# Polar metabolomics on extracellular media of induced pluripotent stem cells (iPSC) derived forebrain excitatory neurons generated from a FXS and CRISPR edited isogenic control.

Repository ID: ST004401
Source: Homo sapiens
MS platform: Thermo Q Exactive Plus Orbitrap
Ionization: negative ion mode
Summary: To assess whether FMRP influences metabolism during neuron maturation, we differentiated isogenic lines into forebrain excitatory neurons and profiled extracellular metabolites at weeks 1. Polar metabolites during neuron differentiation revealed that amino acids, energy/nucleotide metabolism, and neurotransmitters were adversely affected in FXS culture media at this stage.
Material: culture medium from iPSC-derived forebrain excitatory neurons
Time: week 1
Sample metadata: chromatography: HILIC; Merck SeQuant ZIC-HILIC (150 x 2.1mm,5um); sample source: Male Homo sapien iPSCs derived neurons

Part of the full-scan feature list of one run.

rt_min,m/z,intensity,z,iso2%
14.71,94.040,4.4e4,-,-
14.71,119.034,3.6e4,-,-
14.71,91.930,3.5e4,-,-
14.74,153.030,5.0e4,-,-
14.74,164.057,3.4e4,-,-
14.79,164.939,3.9e4,-,-
14.81,170.996,3.2e4,-,-
14.83,215.057,3.5e4,-,-
14.83,115.014,3.1e4,-,-
14.86,117.020,8.9e4,-,-
14.86,79.029,5.2e4,-,-
14.86,94.040,4.8e4,-,-
14.86,72.008,4.1e4,-,-
14.86,207.088,3.7e4,-,-
14.86,94.037,3.5e4,-,-
14.86,211.097,3.0e4,-,-
14.91,116.931,3.6e4,-,-
14.91,168.102,3.0e4,-,-
14.96,117.019,1.0e5,-,-
14.96,108.032,4.0e4,-,-
14.96,76.003,3.9e4,-,-
14.96,116.924,3.5e4,-,-
14.96,187.073,3.4e4,-,-
14.98,153.030,4.8e4,-,-
14.98,164.065,4.3e4,-,-
14.98,97.003,4.2e4,-,-
14.98,116.932,4.1e4,-,-
14.98,117.055,3.9e4,-,-
14.98,76.990,3.6e4,-,-
14.98,196.910,3.4e4,-,-
14.98,194.056,3.3e4,-,-
15.00,185.118,3.8e4,-,-
15.03,134.894,2.3e5,-,-
15.08,115.920,3.8e4,-,-
15.08,119.034,3.6e4,-,-
15.10,117.020,1.1e5,-,-
15.10,76.003,3.8e4,-,-
15.10,178.073,3.8e4,-,-
15.10,220.084,3.7e4,-,-
15.13,134.046,2.7e5,-,-
15.13,75.993,3.0e4,-,-
15.15,117.019,1.2e5,-,-
15.15,119.035,4.8e4,-,-
15.15,229.073,4.2e4,-,-
15.15,126.019,3.4e4,-,-
15.15,92.032,3.3e4,-,-
15.15,160.070,3.3e4,-,-
15.15,271.095,3.1e4,-,-
15.15,231.100,3.0e4,-,-
15.17,121.028,2.2e5,-,-
15.17,128.034,2.2e5,-,-
15.22,83.013,3.3e4,-,-
15.25,116.931,4.1e4,-,-
15.25,108.032,3.7e4,-,-
15.25,95.060,3.4e4,-,-
15.25,139.014,3.3e4,-,-
15.25,170.996,3.2e4,-,-
15.25,72.992,3.1e4,-,-
15.25,93.045,3.1e4,-,-
15.25,110.071,3.0e4,-,-
15.25,152.071,3.0e4,-,-
15.27,117.020,1.2e5,-,-
15.29,74.992,1.8e5,-,-
15.34,123.038,5.0e4,-,-
15.37,94.003,1.4e5,-,-
15.37,118.004,5.9e4,-,-
15.37,189.041,5.0e4,-,-
15.37,135.038,4.7e4,-,-
15.37,72.008,4.1e4,-,-
15.37,188.093,4.0e4,-,-
15.37,218.104,4.0e4,-,-
15.37,164.057,3.8e4,-,-
15.37,163.050,3.7e4,-,-
15.37,76.003,3.6e4,-,-
15.37,259.095,3.5e4,-,-
15.37,176.065,3.4e4,-,-
15.37,221.068,3.4e4,-,-
15.37,92.032,3.4e4,-,-
15.37,174.041,3.3e4,-,-
15.37,231.100,3.2e4,-,-
15.37,187.073,3.1e4,-,-
15.37,168.041,3.1e4,-,-
15.37,139.061,3.1e4,-,-
15.37,186.041,3.0e4,-,-
15.42,199.062,9.7e4,-,-
15.42,143.035,6.6e4,-,-
15.42,215.093,5.8e4,-,-
15.42,180.077,4.5e4,-,-
15.44,226.073,7.0e4,-,-
15.44,192.077,5.1e4,-,-
15.44,227.068,4.5e4,-,-
15.44,178.073,4.4e4,-,-
15.44,197.083,3.9e4,-,-
15.44,97.003,3.7e4,-,-
15.44,160.070,3.6e4,-,-
15.44,136.039,3.6e4,-,-
15.44,127.014,3.4e4,-,-
15.44,268.096,3.0e4,-,-
15.46,163.039,3.9e4,-,-
15.46,199.133,3.5e4,-,-
15.49,121.028,2.3e5,-,-
15.49,164.939,3.3e4,-,-
15.51,182.056,3.3e4,-,-
15.58,170.996,3.4e4,-,-
15.61,220.084,5.0e4,-,-
15.61,221.068,3.4e4,-,-
15.61,242.068,3.4e4,-,-
15.61,285.111,3.3e4,-,-
15.61,135.038,3.2e4,-,-
15.63,117.020,1.3e5,-,-
15.63,151.062,8.0e4,-,-
15.63,137.046,7.5e4,-,-
15.63,170.046,6.7e4,-,-
15.63,144.019,5.1e4,-,-
15.63,146.046,4.7e4,-,-
15.63,97.003,4.7e4,-,-
15.63,117.045,4.6e4,-,-
15.63,126.019,4.5e4,-,-
15.63,94.040,4.5e4,-,-
15.63,115.014,4.1e4,-,-
15.63,119.035,4.0e4,-,-
15.63,108.032,3.8e4,-,-
15.63,163.050,3.6e4,-,-
15.63,187.073,3.6e4,-,-
15.63,197.057,3.5e4,-,-
15.63,201.089,3.4e4,-,-
15.63,84.027,3.3e4,-,-
15.63,83.013,3.2e4,-,-
15.63,197.083,3.2e4,-,-
15.63,122.071,3.1e4,-,-
15.63,112.984,3.0e4,-,-
15.63,174.030,3.0e4,-,-
15.68,121.028,2.2e5,-,-
15.68,187.097,3.3e4,-,-
15.71,104.024,7.2e4,-,-
15.71,189.041,4.8e4,-,-
15.71,215.057,3.6e4,-,-
15.71,101.034,3.0e4,-,-
15.73,164.939,3.1e4,-,-
15.75,159.893,4.2e4,-,-
15.75,92.928,3.4e4,-,-
15.78,115.920,3.4e4,-,-
15.78,182.056,3.1e4,-,-
15.80,172.970,3.1e4,-,-
15.83,116.923,4.5e4,-,-
15.83,340.796,3.2e4,-,-
15.88,228.089,1.3e5,-,-
15.88,135.019,1.1e5,-,-
15.88,134.071,1.1e5,-,-
15.88,199.073,7.2e4,-,-
15.88,146.046,7.0e4,-,-
15.88,126.030,6.3e4,-,-
15.88,84.019,6.2e4,-,-
15.88,123.030,5.9e4,-,-
15.88,244.084,5.6e4,-,-
15.88,158.054,5.5e4,-,-
15.88,220.084,5.4e4,-,-
15.88,215.057,5.3e4,-,-
15.88,172.070,5.1e4,-,-
15.88,164.065,5.1e4,-,-
15.88,119.035,5.0e4,-,-
15.88,94.040,4.9e4,-,-
15.88,123.038,4.8e4,-,-
15.88,160.070,4.6e4,-,-
15.88,115.014,4.5e4,-,-
15.88,188.046,4.4e4,-,-
15.88,144.019,4.2e4,-,-
15.88,149.082,3.8e4,-,-
15.88,92.032,3.4e4,-,-
15.88,259.095,3.4e4,-,-
15.88,112.984,3.3e4,-,-
15.88,266.116,3.0e4,-,-
15.92,164.890,3.0e4,-,-
15.95,116.931,4.0e4,-,-
15.95,83.013,3.0e4,-,-
16.00,117.019,7.3e4,-,-
16.00,71.012,4.3e4,-,-
16.02,116.932,3.7e4,-,-
16.02,156.066,3.0e4,-,-
16.04,92.928,3.5e4,-,-
16.07,94.992,2.7e5,-,-
16.09,118.004,9.2e4,-,-
16.09,230.104,8.9e4,-,-
16.09,240.089,7.9e4,-,-
16.09,237.089,7.2e4,1,5
16.09,220.084,7.0e4,-,-
16.09,230.068,6.8e4,-,-
16.09,144.019,6.8e4,-,-
16.09,189.041,6.7e4,-,-
16.09,84.019,6.7e4,-,-
16.09,223.073,6.1e4,-,-
16.09,269.116,6.0e4,-,-
16.09,271.095,5.7e4,-,-
16.09,146.046,5.6e4,-,-
16.09,229.073,5.4e4,-,-
16.09,231.088,5.1e4,-,-
16.09,95.060,5.1e4,-,-
16.09,227.068,5.1e4,-,-
16.09,160.070,4.9e4,-,-
16.09,216.052,4.9e4,-,-
16.09,93.045,4.9e4,-,-
16.09,164.057,4.8e4,-,-
16.09,221.068,4.7e4,-,-
16.09,136.014,4.7e4,-,-
16.09,187.073,4.6e4,-,-
16.09,268.096,4.4e4,-,-
16.09,273.111,4.1e4,-,-
16.09,72.008,4.0e4,-,-
16.09,249.090,4.0e4,-,-
16.09,234.099,3.8e4,-,-
16.09,252.089,3.8e4,-,-
16.09,123.066,3.7e4,-,-
16.09,172.070,3.7e4,-,-
16.09,283.096,3.7e4,-,-
16.09,122.054,3.7e4,-,-
16.09,135.038,3.7e4,-,-
16.09,248.079,3.6e4,-,-
16.09,294.111,3.4e4,-,-
16.09,257.080,3.4e4,-,-
16.09,187.098,3.3e4,-,-
16.09,226.085,3.3e4,-,-
16.09,297.111,3.3e4,-,-
16.09,227.105,3.3e4,-,-
16.09,222.078,3.2e4,-,-
16.09,247.095,3.1e4,-,-
16.09,231.100,3.1e4,-,-
16.09,72.992,3.0e4,-,-
16.09,238.085,3.0e4,-,-
16.12,101.034,3.0e4,-,-
16.14,134.046,2.6e5,1,-
16.14,117.019,1.2e5,-,-
16.14,91.930,3.2e4,-,-
16.21,115.014,5.0e4,-,-
16.21,109.003,4.4e4,-,-
16.21,153.066,3.9e4,-,-
16.21,172.970,3.1e4,-,-
16.24,117.020,1.3e5,-,-
16.24,174.041,3.9e4,-,-
16.24,156.894,3.4e4,-,-
16.24,92.032,3.2e4,-,-
16.26,172.070,3.8e4,-,-
16.26,119.043,3.3e4,-,-
16.26,151.039,3.2e4,-,-
16.26,170.072,3.2e4,-,-
16.26,131.060,3.1e4,-,-
16.26,92.013,3.0e4,-,-
16.29,197.057,4.0e4,-,-
16.29,168.077,3.4e4,-,-
16.29,106.036,3.1e4,-,-
16.29,134.054,3.1e4,-,-
16.29,201.089,3.1e4,-,-
16.29,122.054,3.1e4,-,-
16.38,127.014,3.5e4,-,-
